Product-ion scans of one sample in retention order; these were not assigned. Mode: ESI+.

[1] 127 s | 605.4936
vs, 50-100%: 170.9571,545.4909. s, 15-50%: 152.9465,155.9360,188.9713. m, 4-15%: 575.4854,545.9633,489.4861,299.9255,546.4941,137.9236,565.9638,319.9337,536.4893.

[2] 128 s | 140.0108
vs, 50-100%: 99.0034,97.0077. s, 15-50%: 78.9937,117.0129. m, 4-15%: 101.9943,124.9719,102.9891,107.0066,106.9540,110.0100,115.0199,119.0154,88.9914,131.9973.

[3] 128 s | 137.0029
vs, 50-100%: 95.0097,95.9992,86.9930,104.0134. s, 15-50%: 86.0025. m, 4-15%: 106.9995,125.0131,77.9881,116.0096,102.9501. w, 0-4%: 95.0447,108.0109,87.9943,76.9852.

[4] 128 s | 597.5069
vs, 50-100%: 528.4978. s, 15-50%: 519.4971,528.9938,537.5035,565.9625. m, 4-15%: 154.9871,451.4966,529.4986,136.9739,170.9595,498.4920,453.9539,172.9953,321.9315.

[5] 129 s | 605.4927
vs, 50-100%: 170.9596,545.4885. s, 15-50%: 152.9479,545.9892,155.9360. m, 4-15%: 188.9682,546.4881,565.9616,247.9284,575.4902,250.9122,156.9356,123.9905,454.9390.

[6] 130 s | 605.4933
vs, 50-100%: 170.9583,545.4894,152.9487. s, 15-50%: 575.4874,545.9943,188.9696,155.9371,566.4814. m, 4-15%: 137.9245,567.0003,173.9485,575.9898,546.4911,168.9628.

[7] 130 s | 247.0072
vs, 50-100%: 159.0076,187.0030. s, 15-50%: 186.9289,143.0131,168.9916,171.9043,168.9179,143.9848,140.9974,125.0020,189.9153. m, 4-15%: 153.8965,108.9147,90.9025.

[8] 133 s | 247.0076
vs, 50-100%: 159.0073,186.9299,171.9049,143.0110. s, 15-50%: 187.0022,168.9924,143.9827,153.8946,189.9131,168.9162,90.9037. m, 4-15%: 125.0015,140.9952,173.9051.

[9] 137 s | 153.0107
vs, 50-100%: 97.0091. s, 15-50%: 101.0138,141.0177,123.0058,109.0131,140.9817,78.9951,104.9969,110.0219,104.9633. m, 4-15%: 122.9712,138.9684,141.9863,79.0224.

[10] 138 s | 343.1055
vs, 50-100%: 181.0520. s, 15-50%: 142.9526,137.0592,140.0474,204.9539. m, 4-15%: 98.9778,307.0970,325.1064,221.0649,107.0500,122.0377,233.0655,205.0594,159.0448.

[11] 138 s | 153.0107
vs, 50-100%: 97.0075. s, 15-50%: 78.9953,140.9807,110.0199,141.0167,118.0174. m, 4-15%: 123.0080,104.9949,81.0153,139.0000,134.9201,132.9510,122.9675,142.9954.

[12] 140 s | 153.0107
vs, 50-100%: 97.0072,78.9951. s, 15-50%: 140.9807,101.0133,104.9950,141.0141,110.0184. m, 4-15%: 139.0015,123.0083,109.0150,132.0146,79.0189,108.9904,118.0152.

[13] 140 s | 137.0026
vs, 50-100%: 95.0099,95.9982,86.9910. s, 15-50%: 104.0134,86.0022,77.9860,116.0067. m, 4-15%: 108.0112,106.9985,78.9911,113.8382. w, 0-4%: 90.0061,74.0081,118.9925.

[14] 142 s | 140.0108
vs, 50-100%: 97.0088. s, 15-50%: 99.0035,124.9664,78.9965. m, 4-15%: 80.9907,127.9592,117.0026,118.0185,122.9707,84.9470,97.9941,125.0173,109.0174,88.9869.

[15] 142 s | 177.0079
vs, 50-100%: 95.0093,104.0140. s, 15-50%: 96.0064,86.0030,116.0065,105.0130,117.0025. m, 4-15%: 86.9956,117.9994,97.0039,87.9947,125.0132,147.0095,76.9979.

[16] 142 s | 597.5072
vs, 50-100%: 528.4970. s, 15-50%: 519.4916,529.0002,537.4965,172.9992,154.9890,137.0625,545.9650. m, 4-15%: 442.4924,519.7117,498.4999,529.4705,520.2406,149.0661.

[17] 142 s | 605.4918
vs, 50-100%: 170.9574,545.4894. s, 15-50%: 188.9677,545.9938,152.9482,575.4935,489.4762. m, 4-15%: 181.0452,168.9634,565.9537,150.9539,321.9272,546.4875,545.4052.

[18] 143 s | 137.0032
vs, 50-100%: 95.0101,86.9926,95.9990,104.0137. s, 15-50%: 116.0046,86.0036. m, 4-15%: 99.0052,125.0117,87.9989,104.8663,96.9964,77.9874,108.0079,116.9912.

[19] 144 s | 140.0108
vs, 50-100%: 99.0035,97.0084. s, 15-50%: 117.0129,80.9922,78.9951,101.9948,105.0183,119.0142. m, 4-15%: 125.9704,106.9976,96.9705,110.9887,79.0137,88.9910.

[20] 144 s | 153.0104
vs, 50-100%: 97.0090,78.9961. s, 15-50%: 141.0163,123.0075,109.0121,140.9760,101.0141. m, 4-15%: 108.9594,79.0209,110.0219,118.0177,122.9702,88.9922,115.0197.

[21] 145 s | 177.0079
vs, 50-100%: 95.0096,104.0145. s, 15-50%: 86.0029,96.0058,116.0068,105.0132. m, 4-15%: 86.9995,97.0025,117.0039,125.0119,118.0015,147.0081,108.9955,87.9937.

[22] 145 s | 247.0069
vs, 50-100%: 159.0080,187.0035,186.9294. s, 15-50%: 171.9056,168.9181,143.0127,143.9831,168.9940,125.0023,189.9148,140.9999,153.8948. m, 4-15%: 157.0114,204.9402.

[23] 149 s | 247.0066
vs, 50-100%: 159.0074,187.0029. s, 15-50%: 168.9932,143.0125,168.9174,186.9290,171.9047,125.0019,143.9842,153.8952,189.9150,140.9972. m, 4-15%: 90.9046,204.9404.

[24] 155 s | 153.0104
vs, 50-100%: 97.0069. s, 15-50%: 78.9954,141.0171,110.0191,140.9820. m, 4-15%: 108.9898,74.9317,123.0075,142.9983,104.9951,91.0002,137.9299,124.9870,118.0216.

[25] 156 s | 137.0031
vs, 50-100%: 95.0094,86.9927,95.9986,104.0147. s, 15-50%: 77.9878,116.0061,86.0017. m, 4-15%: 87.9937,102.9527,105.0139,87.9284,99.0053,118.9949,107.0005.

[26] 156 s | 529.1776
vs, 50-100%: 229.0869. s, 15-50%: 289.1082. m, 4-15%: 366.1889,230.0895,214.0636,187.0357,213.0521,105.0704. w, 0-4%: 201.0903,217.1609,334.1670,201.0600,367.1945,290.1097.

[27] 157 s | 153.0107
vs, 50-100%: 97.0064. s, 15-50%: 140.9795,110.0187,78.9957,118.0178,123.0094,141.0187,139.0003. m, 4-15%: 74.9267,141.9843,104.9588,108.9902,79.0231,90.9775.

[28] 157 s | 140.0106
vs, 50-100%: 99.0036,97.0079. s, 15-50%: 80.9904,78.9968,125.9745. m, 4-15%: 88.9847,124.9665,110.0113,98.0028,78.9610,115.0075,102.9883,104.9946,127.9853.

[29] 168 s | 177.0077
vs, 50-100%: 95.0088. s, 15-50%: 104.0140,96.0057,116.0071,86.0023,86.9970. m, 4-15%: 117.0035,97.0037,147.0073,105.0133,118.0013,126.0098,76.9975,125.0120.

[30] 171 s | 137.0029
vs, 50-100%: 95.9993,95.0094,86.9924,104.0139. s, 15-50%: 86.0030,77.9873. m, 4-15%: 116.0065,87.9972,125.0102,97.0009,78.9933,99.0058,118.9494,95.0495.

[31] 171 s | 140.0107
vs, 50-100%: 97.0070,124.9667. s, 15-50%: 88.9948,80.9942,117.0136,125.9728,90.9917,90.9732,106.9578,137.0195. m, 4-15%: 116.9818,111.9549,78.9916,124.9964.

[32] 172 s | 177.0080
vs, 50-100%: 95.0090,104.0145. s, 15-50%: 96.0065,86.0027,116.0063,105.0129,86.9929,118.0013. m, 4-15%: 117.0038,147.0074,97.0032,125.0114,87.9931,126.0092.

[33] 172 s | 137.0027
vs, 50-100%: 95.0089,95.9988,86.9923. s, 15-50%: 77.9863,104.0133,86.0023,76.9982. m, 4-15%: 116.0070,97.0036,105.0124,74.0119,107.9974. w, 0-4%: 99.0068,87.9263.

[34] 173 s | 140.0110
vs, 50-100%: 97.0089,99.0019. s, 15-50%: 124.9653,125.9751,123.8830. m, 4-15%: 101.9927,87.9972,110.0091,127.9917,80.9917,129.9669,137.9679,110.9858,78.9974.

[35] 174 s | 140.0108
vs, 50-100%: 99.0033,97.0059. s, 15-50%: 124.9662,75.9374,117.0121,88.9908,110.0141,81.0095,89.9928,125.9731. m, 4-15%: 79.0136,78.9570,78.9941,115.0565.

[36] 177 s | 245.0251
vs, 50-100%: 194.0256,143.0164,185.0171,157.0142. s, 15-50%: 159.0088,178.0110,179.0038,165.0091,145.0273,95.0082,117.0338,152.0203,118.0421,166.9991.

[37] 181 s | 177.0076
vs, 50-100%: 95.0094. s, 15-50%: 104.0143,96.0073,86.0030,116.0067,86.9972. m, 4-15%: 97.0043,117.0049,105.0128,125.0125,118.0014,147.0072,76.9961,108.9934.

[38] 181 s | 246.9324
vs, 50-100%: 159.0077. s, 15-50%: 187.0029,171.9048,186.9305,143.0123,168.9936,153.8950,143.9847,90.9029,168.9198,125.0032,140.9969,189.9128. m, 4-15%: 108.9132.

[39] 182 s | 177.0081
vs, 50-100%: 95.0093,104.0143. s, 15-50%: 86.0028,96.0056,86.9957,116.0060,97.0051,105.0136,117.0046. m, 4-15%: 125.0109,108.9959,117.9970,126.0100,147.0080.

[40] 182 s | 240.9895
vs, 50-100%: 84.9589. s, 15-50%: 180.9855,162.9743,102.9696. m, 4-15%: 120.9769,134.9826,200.0072,183.1185,181.9961,118.0761,166.9752,198.9916,106.0661,162.0279.

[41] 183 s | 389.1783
vs, 50-100%: 359.1758. s, 15-50%: 134.9790,152.9898,359.6707,171.0011,350.1641,105.0687,145.1012. m, 4-15%: 79.0525,173.1335,272.1518,79.0215,157.1014,250.9652.

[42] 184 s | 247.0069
vs, 50-100%: 159.0081,187.0029. s, 15-50%: 171.9059,186.9305,143.0121,125.0018,143.9839,168.9913,153.8952,90.9023,217.0147,168.9173,189.9132. m, 4-15%: 140.9952.

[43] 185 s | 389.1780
vs, 50-100%: 359.1709,152.9916,134.9797. s, 15-50%: 359.6754,241.1557,170.9999,232.1510,280.1569,119.0878,145.1012,107.0842,131.0863,95.0842,212.9930.

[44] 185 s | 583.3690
vs, 50-100%: 79.0210. s, 15-50%: 441.3405,423.3283,451.3130,147.1186,583.3723,187.1529,173.1369,133.1018,185.1367,157.0994,161.1356,469.3311. m, 4-15%: 201.1597.

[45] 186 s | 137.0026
vs, 50-100%: 95.0098,95.9995,86.9927. s, 15-50%: 104.0140,77.9887. m, 4-15%: 86.0041,76.9963,116.0052,125.0102,78.9928,102.9532,87.9894,79.8795,94.9668.

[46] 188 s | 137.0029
vs, 50-100%: 95.0091,95.9989,104.0140,86.9922. s, 15-50%: 116.0074,86.0029,77.9856. m, 4-15%: 87.9967,76.9960,125.0111,97.0038,102.9497,116.9955,99.0020.

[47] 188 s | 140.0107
vs, 50-100%: 99.0030,97.0093. s, 15-50%: 78.9952,124.9642,117.0109,119.0134,88.9926. m, 4-15%: 80.9912,101.9806,133.9947,111.0011,99.9947,118.9928,106.9760.

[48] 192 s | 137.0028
vs, 50-100%: 95.9992,95.0091,86.9924,104.0147. s, 15-50%: 86.0027,116.0043,125.0124. m, 4-15%: 87.9954,108.0118,77.9877,99.0036,76.9957,97.0021,118.9502.

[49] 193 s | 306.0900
vs, 50-100%: 288.0774. s, 15-50%: 169.0407,146.0239. m, 4-15%: 232.0865,142.0536,260.0833,90.0339,289.0803,170.0436,120.0438,141.0453. w, 0-4%: 245.0684,233.0879.

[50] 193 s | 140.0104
vs, 50-100%: 99.0029,124.9670,80.9930. s, 15-50%: 97.0057,122.9820,79.0157,90.0143,131.9957,109.9997,109.9788,123.0046,127.9895,125.0055. m, 4-15%: 106.9563.

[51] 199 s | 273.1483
vs, 50-100%: 273.1463. m, 4-15%: 141.0196,194.9887,255.1374,128.0652,185.0004,119.0602. w, 0-4%: 142.0809,157.0296,245.1918,173.0806,132.0444,209.1328,133.0146.

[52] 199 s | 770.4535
vs, 50-100%: 233.1544,325.1324,539.2687. s, 15-50%: 540.2730,557.2792,270.1392. m, 4-15%: 234.1567,521.2593,307.1201,215.1432,395.2186,326.1341,159.1167,558.2845.

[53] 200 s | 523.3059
vs, 50-100%: 273.1477,325.1327,385.1371,403.1460. s, 15-50%: 445.1438,343.1463,307.1196,279.1263,151.0314,367.1269. m, 4-15%: 115.0070,133.0158,326.1333,267.0963.

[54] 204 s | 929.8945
vs, 50-100%: 483.6930,484.1941. s, 15-50%: 626.2581,626.7614,134.0607,341.1287,304.1458,484.6970,627.2621,378.1112,396.1234. m, 4-15%: 350.1346,326.1265,171.0930.

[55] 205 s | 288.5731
vs, 50-100%: 144.0815,136.0357,198.0634. s, 15-50%: 145.0400,199.0666,190.0595,134.0613,143.0748,154.0669,220.0663,208.0298,286.1322,152.9917,106.0657.

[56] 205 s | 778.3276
vs, 50-100%: 304.1454,483.6938,134.0617,484.2012. s, 15-50%: 144.0823,305.1483,171.0947,304.1000,475.7058,476.2074,286.1346,626.2610,247.0776,350.1326.

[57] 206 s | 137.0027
vs, 50-100%: 104.0155,86.9918,95.0091,95.9987. s, 15-50%: 77.9867,86.0025,97.0038,116.0083. m, 4-15%: 108.0154,120.9660,120.1074,80.9150,118.9491,125.0130.

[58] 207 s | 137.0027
vs, 50-100%: 86.9920,95.0086,95.9987,104.0134. s, 15-50%: 116.0051,86.0035,77.9871. m, 4-15%: 97.0024,105.0151,79.0191,125.0109,107.9891,88.0016,109.9890.

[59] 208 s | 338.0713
vs, 50-100%: 338.0695. s, 15-50%: 274.0997. m, 4-15%: 286.1014,164.0269,285.0883,320.0568,101.9505,257.0990,144.0830,119.0386,281.0500. w, 0-4%: 130.0352,197.9764,217.9842.

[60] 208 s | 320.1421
vs, 50-100%: 144.0819. s, 15-50%: 84.9581. m, 4-15%: 177.0677,145.0852,162.9732,180.9834,143.0754,200.0070,198.9954. w, 0-4%: 182.9899,260.0138,242.0019,204.0586,128.0386.

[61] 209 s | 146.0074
vs, 50-100%: 95.0103,86.0007. s, 15-50%: 134.9229,125.0097,108.9551,86.9941,71.0065,104.0190,109.9597,95.9968,116.9076,79.9920,87.9091,79.0734.

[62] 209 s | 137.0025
vs, 50-100%: 95.9993,95.0096,86.9921. s, 15-50%: 86.0038,116.0076,77.9881,104.0159,96.9987. m, 4-15%: 101.9954,118.9522,125.0080,87.0259,94.9233,102.9475.

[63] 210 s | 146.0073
vs, 50-100%: 134.9189,95.0106,86.0051,104.0135,70.9565,86.9925. s, 15-50%: 116.9086,116.0117,95.9955,106.9810,108.9612,77.9864,69.9799,135.9206.

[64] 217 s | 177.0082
vs, 50-100%: 95.0093. s, 15-50%: 104.0146,116.0059,86.0035,96.0069,105.0125,125.0125. m, 4-15%: 86.9917,108.9948,117.0046,97.0095,126.0113,118.0018,147.0019.

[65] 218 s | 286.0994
vs, 50-100%: 286.0979. s, 15-50%: 257.0949. m, 4-15%: 258.1074,167.0601,140.0507. w, 0-4%: 185.0690,115.0531,256.0865,168.0680,231.0934,155.0602,105.0475,152.9717,166.0639.

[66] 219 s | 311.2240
vs, 50-100%: 250.9685,190.9638,172.9529,154.9423. s, 15-50%: 197.1177,125.0959,74.9309,232.9547,95.0495,248.9703. m, 4-15%: 81.0375,91.0560,82.0731,188.9648.

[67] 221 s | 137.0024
vs, 50-100%: 95.9984,86.9918,95.0091. s, 15-50%: 86.0023,104.0138,77.9864,97.0029. m, 4-15%: 107.0034,125.0100,116.0059,88.0004,108.0098,102.9531,87.9266.

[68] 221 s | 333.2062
vs, 50-100%: 333.2016. m, 4-15%: 119.0842,79.0206,91.0582,109.1050,176.9120,269.1117,197.9079,121.0961,310.1110,135.0833,227.1434,233.0842,186.0971.

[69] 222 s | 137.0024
vs, 50-100%: 95.0085,95.9985,104.0139. s, 15-50%: 86.9927,86.0028,77.9874. m, 4-15%: 97.0079,87.9317,116.0056,87.9942,116.9982,108.0090,125.0131,79.0187.

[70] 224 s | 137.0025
vs, 50-100%: 95.0097,95.9978,86.9919. s, 15-50%: 104.0145,77.9820,86.0033. m, 4-15%: 116.0116,81.0711,106.0139,118.9525,108.0107,87.0317,99.0005,132.1694.

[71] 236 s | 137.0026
vs, 50-100%: 95.0089,95.9983. s, 15-50%: 86.9930,77.9880,104.0134. m, 4-15%: 86.0025,97.0049,95.0753,105.0085,102.0014. w, 0-4%: 102.9520,71.0065,116.9975,116.0045.

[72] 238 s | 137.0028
vs, 50-100%: 95.0087,95.9997. s, 15-50%: 86.9907,104.0142. m, 4-15%: 87.9280,78.0466,107.9929,116.0069,105.0156,125.0137,87.0384,76.9978,77.9869,109.0098.

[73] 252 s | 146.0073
vs, 50-100%: 95.0076,95.9999. s, 15-50%: 77.9888,118.0285,134.9229,117.9172,86.0025. m, 4-15%: 98.9593.

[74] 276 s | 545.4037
vs, 50-100%: 545.4045. w, 0-4%: 119.0844,137.1324,107.0878,385.0505,414.4087,528.4692,269.1230,109.1028,459.2364,81.0618,293.2200,95.0866,232.0746.

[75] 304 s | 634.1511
vs, 50-100%: 634.1539. w, 0-4%: 228.0391,612.7490,557.8268,229.0596,302.0413,503.0072,516.1212,247.1309,444.7275,271.9933,500.3008,92.0583,632.0789.

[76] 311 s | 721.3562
vs, 50-100%: 721.3590. w, 0-4%: 587.2709,483.2747,718.4443,286.0206,601.7438,529.0784,528.3156,293.2123,393.3008,278.1182.

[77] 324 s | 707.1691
vs, 50-100%: 707.1704. m, 4-15%: 357.0667,371.1663. w, 0-4%: 305.2161,586.4548,199.0020,293.8786,114.0549,178.8821,233.0326,705.4542,146.9129,268.0090,261.2591.

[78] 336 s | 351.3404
vs, 50-100%: 351.3360. m, 4-15%: 136.9186,99.0557,333.2073,315.8745,226.9506,268.9933,163.0819,163.0186,140.9971,148.9243,115.0522. w, 0-4%: 324.3154,250.0839.

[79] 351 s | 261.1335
vs, 50-100%: 261.1326. m, 4-15%: 228.8924,92.9516,157.0709,116.9769,251.9059,170.9955,161.0945,119.0838. w, 0-4%: 117.0698,194.0095,192.9586,180.9948,172.9585.

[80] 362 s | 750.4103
vs, 50-100%: 709.3851. s, 15-50%: 711.3868,710.3883,693.3491. m, 4-15%: 695.3570,694.3498,712.3866. w, 0-4%: 471.1530,333.0685,331.1411,387.2088,219.0946,147.1185,696.3568.

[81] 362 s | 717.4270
vs, 50-100%: 497.2802. s, 15-50%: 717.4276,498.2874. m, 4-15%: 193.1610,151.1113,137.0971,441.2231. w, 0-4%: 228.1530,499.2994,515.2908,107.9689.

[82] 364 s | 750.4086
vs, 50-100%: 709.3832. s, 15-50%: 710.3870,711.3827. m, 4-15%: 693.3522,694.3525,695.3533. w, 0-4%: 487.1826,331.1471,712.3918,653.3239,387.2138,333.0694,696.3604.

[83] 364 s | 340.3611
vs, 50-100%: 340.3575. m, 4-15%: 110.0964,107.0722,172.9910,173.0200,322.3362,335.7151,80.9455,82.0259,122.9393. w, 0-4%: 154.1625,299.1264,239.9642,270.2757.

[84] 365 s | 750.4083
vs, 50-100%: 709.3843. s, 15-50%: 710.3888,711.3834. m, 4-15%: 693.3522,694.3538,695.3483. w, 0-4%: 712.3822,387.2121,331.1409,653.3256,333.0669,487.1825,147.1172,269.0943.

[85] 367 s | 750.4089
vs, 50-100%: 709.3819. s, 15-50%: 710.3876,711.3839. m, 4-15%: 693.3529,694.3580,331.1438. w, 0-4%: 695.3533,653.3157,333.0651,387.2104,712.3837,489.1693,711.3143.

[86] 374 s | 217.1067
vs, 50-100%: 217.1068. s, 15-50%: 80.9486. m, 4-15%: 94.9009,149.0750,142.9237,116.9727,139.9226,135.9290,168.0329,178.9984,130.9218.

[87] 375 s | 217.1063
vs, 50-100%: 217.1045. m, 4-15%: 80.9467,96.9612,135.9221,156.9285,158.9549,157.0737.

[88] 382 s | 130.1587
vs, 50-100%: 130.1607. m, 4-15%: 98.9657.

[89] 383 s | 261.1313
vs, 50-100%: 261.1313. s, 15-50%: 170.9983. m, 4-15%: 156.9603,228.8954,116.9748,238.8808,188.1340,79.0172. w, 0-4%: 244.1351,154.9677,131.0830,110.9602,189.0917,107.0850.

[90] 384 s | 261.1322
vs, 50-100%: 261.1294. m, 4-15%: 170.9975,131.0474,194.0113,187.9311,74.9369,152.9759,165.0916,138.1052,92.9531,217.1573. w, 0-4%: 135.0064,173.0381,132.0601.

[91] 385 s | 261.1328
vs, 50-100%: 261.1307. s, 15-50%: 170.9956. m, 4-15%: 116.9744,115.9678,128.0644,238.0019,152.9893,204.0984,233.8973,154.9474,228.8984,94.0504,152.9547,141.0729.

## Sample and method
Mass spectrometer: Maxis II HD Bruker q-TOF
Preparation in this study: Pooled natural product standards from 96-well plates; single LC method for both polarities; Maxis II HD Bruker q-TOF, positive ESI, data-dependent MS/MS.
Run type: standard
Project: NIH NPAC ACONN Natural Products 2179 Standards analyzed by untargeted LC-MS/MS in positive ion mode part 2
